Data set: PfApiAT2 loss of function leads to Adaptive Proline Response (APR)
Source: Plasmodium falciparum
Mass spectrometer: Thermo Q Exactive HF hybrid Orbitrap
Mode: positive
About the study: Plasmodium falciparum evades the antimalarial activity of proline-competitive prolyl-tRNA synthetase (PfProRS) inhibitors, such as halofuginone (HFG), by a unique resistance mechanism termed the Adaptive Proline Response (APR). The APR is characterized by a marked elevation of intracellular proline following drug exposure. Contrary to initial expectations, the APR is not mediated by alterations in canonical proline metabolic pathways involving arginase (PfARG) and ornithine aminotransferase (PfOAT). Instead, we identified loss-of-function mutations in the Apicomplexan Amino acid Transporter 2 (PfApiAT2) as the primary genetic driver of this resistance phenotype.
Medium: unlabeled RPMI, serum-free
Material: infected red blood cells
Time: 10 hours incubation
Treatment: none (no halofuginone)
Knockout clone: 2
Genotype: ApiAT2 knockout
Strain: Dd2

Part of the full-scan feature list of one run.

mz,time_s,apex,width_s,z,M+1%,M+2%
120.102,626,3.2e5,1,-,-,-
215.089,626,2.7e5,16,-,-,-
125.986,627,1.3e6,6,-,-,-
118.065,627,7.0e5,2,-,-,-
186.214,627,5.9e5,7,-,-,-
121.966,628,3.4e5,1,-,-,-
175.144,628,1.8e6,5,1,8,-
118.065,628,7.0e5,2,-,-,-
72.081,628,6.9e5,1,-,-,-
187.218,628,2.7e5,2,-,-,-
146.980,629,1.0e6,3,-,-,-
86.096,629,4.4e5,1,-,-,-
120.102,629,2.7e5,1,-,-,-
72.081,630,7.4e5,5,-,-,-
252.144,630,6.6e5,5,1,11,-
129.139,630,5.8e5,13,-,-,-
351.205,630,5.5e5,4,-,-,-
124.087,630,7.1e5,3,-,-,-
113.107,631,9.8e5,2,-,-,-
118.065,631,7.2e5,3,-,-,-
186.214,631,6.2e5,20,-,-,-
186.213,631,5.8e5,13,-,-,-
236.079,631,6.6e5,3,1,9,9
154.134,631,9.1e5,4,-,-,-
220.105,631,7.8e5,3,1,9,-
257.172,631,2.5e5,4,-,-,-
278.207,633,2.7e5,7,-,-,-
125.986,634,1.4e6,2,-,-,-
124.087,634,6.9e5,2,-,-,-
144.982,634,1.8e6,3,-,-,-
86.096,635,2.8e5,3,-,-,-
384.771,635,1.4e6,5,2,45,-
256.850,635,4.3e5,5,3,63,-
187.218,635,2.9e5,6,-,-,-
114.111,636,3.1e5,5,-,-,-
296.065,637,4.9e5,3,1,11,-
72.081,638,1.4e6,2,-,-,-
247.212,638,9.0e5,5,1,14,-
124.087,638,7.9e5,2,-,-,-
187.218,638,3.0e5,3,-,-,-
